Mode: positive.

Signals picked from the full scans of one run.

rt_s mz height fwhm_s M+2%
854 243.890 6.0e1 15 -
854 100.011 2.5e1 3 -
854 711.482 1.4e1 5 -
854 478.446 1.0e1 7 -
855 110.018 2.0e1 8 -
855 531.410 2.3e1 6 -
855 484.497 1.1e1 5 -
855 678.684 7.1e0 5 -
856 113.967 1.7e1 4 -
856 142.995 2.0e1 3 -
857 101.011 1.6e1 10 -
857 165.991 1.6e1 7 -
857 630.595 7.1e0 3 -
857 182.968 4.1e1 27 -
857 223.994 2.6e1 5 -
857 100.016 1.6e1 3 -
857 506.485 1.2e1 6 -
857 592.601 1.2e1 7 -
857 128.953 9.1e0 3 -
858 617.432 1.4e1 5 -
858 182.193 1.0e1 11 -
858 158.965 1.6e1 4 -
858 600.445 1.4e1 5 -
858 552.551 1.1e1 6 -
858 590.563 1.1e1 6 -
858 146.984 1.0e1 9 -
858 610.611 9.5e0 6 -
859 110.021 2.0e1 9 -
859 138.978 1.7e1 5 -
859 100.958 1.1e1 5 -
859 154.969 1.1e1 6 -
860 466.425 2.6e1 4 -
860 114.018 1.2e1 6 -
860 658.632 8.1e0 4 -
861 113.965 1.7e1 4 -
861 608.611 1.4e1 4 -
861 421.359 9.2e0 3 -
862 241.894 2.1e1 8 -
862 564.561 1.6e1 4 -
862 593.599 7.9e0 4 -
